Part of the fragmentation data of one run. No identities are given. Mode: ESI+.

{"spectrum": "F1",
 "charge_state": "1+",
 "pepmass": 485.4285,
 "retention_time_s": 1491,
 "mass": [253.297, 341.391, 355.293, 359.336, 383.430, 422.386, 426.314, 427.418, 429.426, 438.926, 441.508, 443.412, 449.462, 450.530, 453.270, 457.290, 467.517, 468.453],
 "intensity": [6.1, 8.5, 6.3, 8.0, 14.3, 18.9, 6.1, 25.5, 24.5, 9.9, 9.3, 28.0, 6.7, 8.0, 7.8, 8.2, 100.0, 39.1]}

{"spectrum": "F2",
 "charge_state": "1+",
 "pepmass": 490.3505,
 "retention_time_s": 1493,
 "mass": [347.343, 416.433, 417.397, 427.455, 433.441, 434.418, 473.503],
 "intensity": [18.4, 2.2, 4.2, 2.1, 2.1, 8.9, 100.0]}

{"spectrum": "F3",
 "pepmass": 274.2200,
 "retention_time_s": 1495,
 "mass": [134.117, 162.045, 162.922, 172.217, 193.942, 213.131, 228.248, 232.296, 244.881, 257.278, 257.982, 258.892, 265.295],
 "intensity": [2.9, 6.6, 4.3, 2.1, 3.7, 2.1, 3.8, 4.3, 4.0, 100.0, 4.9, 2.3, 2.8]}

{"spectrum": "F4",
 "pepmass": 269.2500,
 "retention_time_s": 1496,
 "mass": [111.114, 127.087, 137.030, 155.201, 167.216, 171.179, 185.167, 195.217, 199.245, 205.239, 207.261, 210.159, 213.189, 223.255, 227.270, 233.254, 251.292, 269.251],
 "intensity": [2.6, 3.5, 2.5, 3.6, 2.6, 3.8, 3.1, 2.3, 5.9, 2.7, 3.4, 3.2, 8.5, 4.1, 5.4, 31.9, 100.0, 12.9]}

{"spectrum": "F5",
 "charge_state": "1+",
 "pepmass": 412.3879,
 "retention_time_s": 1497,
 "mass": [185.139, 198.204, 227.249, 231.231, 245.252, 269.340, 287.357, 297.325, 301.352, 311.123, 339.700, 350.426, 357.396, 367.347, 368.385, 369.408, 378.414, 396.478],
 "intensity": [15.5, 9.7, 9.5, 13.9, 12.6, 27.8, 14.0, 8.5, 12.2, 15.5, 11.9, 100.0, 53.5, 59.5, 18.8, 8.7, 10.1, 38.6]}

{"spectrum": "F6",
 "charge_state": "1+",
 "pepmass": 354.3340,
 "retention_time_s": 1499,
 "mass": [97.120, 103.114, 123.141, 125.148, 151.131, 153.175, 157.170, 179.223, 199.211, 212.245, 225.254, 226.263, 227.262, 228.280, 256.320, 267.259, 282.332],
 "intensity": [100.0, 42.1, 44.4, 85.4, 47.7, 50.6, 40.1, 39.3, 55.7, 44.3, 77.1, 54.7, 69.4, 34.1, 37.8, 80.3, 50.9]}

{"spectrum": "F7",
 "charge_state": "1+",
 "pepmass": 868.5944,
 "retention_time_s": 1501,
 "mass": [99.044, 111.044, 155.070, 171.138, 199.169, 207.998, 227.200, 309.279],
 "intensity": [2.4, 2.8, 2.2, 100.0, 11.5, 2.6, 96.7, 8.0]}

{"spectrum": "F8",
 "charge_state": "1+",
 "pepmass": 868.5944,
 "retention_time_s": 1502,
 "mass": [199.212, 227.249, 228.117, 309.372, 359.398, 431.426, 487.485, 531.522, 683.881, 781.679, 849.953, 851.035, 851.805],
 "intensity": [7.3, 100.0, 2.5, 10.9, 2.4, 3.5, 3.1, 3.2, 4.5, 3.4, 2.0, 8.8, 71.2]}

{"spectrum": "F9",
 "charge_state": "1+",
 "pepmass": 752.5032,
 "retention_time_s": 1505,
 "mass": [548.533, 654.181, 654.985, 675.739, 685.857, 689.593, 693.682, 694.648, 702.775, 703.684, 717.579, 718.749, 719.720, 720.723, 734.109, 734.749, 735.704, 744.458],
 "intensity": [6.5, 4.6, 5.2, 14.3, 5.1, 4.1, 8.3, 4.2, 22.0, 95.4, 5.7, 100.0, 5.5, 53.5, 4.3, 17.6, 9.0, 3.8]}

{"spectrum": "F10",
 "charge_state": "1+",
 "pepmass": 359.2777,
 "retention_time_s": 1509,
 "mass": [135.159, 136.926, 158.101, 159.109, 191.200, 205.236, 233.257, 235.142, 246.294, 247.266, 257.324, 285.356, 299.356, 303.355, 313.262, 323.403, 341.403, 342.327],
 "intensity": [23.1, 8.8, 17.0, 10.2, 12.4, 9.8, 24.4, 8.7, 15.7, 19.2, 9.6, 11.3, 26.5, 14.1, 14.3, 17.0, 100.0, 14.4]}

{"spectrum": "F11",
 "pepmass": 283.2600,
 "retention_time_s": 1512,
 "mass": [97.136, 135.139, 149.184, 170.945, 206.972, 223.278, 266.267],
 "intensity": [31.3, 100.0, 92.5, 19.0, 15.3, 52.8, 87.1]}

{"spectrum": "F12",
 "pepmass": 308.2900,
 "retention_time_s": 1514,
 "mass": [97.109, 135.141, 139.091, 151.087, 163.193, 179.150, 183.212, 192.233, 193.028, 196.207, 206.201, 206.924, 209.232, 220.274, 236.290, 248.291, 252.312, 291.363],
 "intensity": [58.6, 21.7, 23.6, 18.2, 27.6, 26.1, 14.4, 67.4, 17.8, 28.0, 71.5, 39.2, 13.1, 40.7, 26.0, 36.0, 16.6, 100.0]}

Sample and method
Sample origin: Homo sapiens
MS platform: LTQ Orbitrap Velos
Time: 0 h
Method: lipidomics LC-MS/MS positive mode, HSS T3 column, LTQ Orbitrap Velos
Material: primary human airway epithelial cells
Treatment: mock infection
Dataset: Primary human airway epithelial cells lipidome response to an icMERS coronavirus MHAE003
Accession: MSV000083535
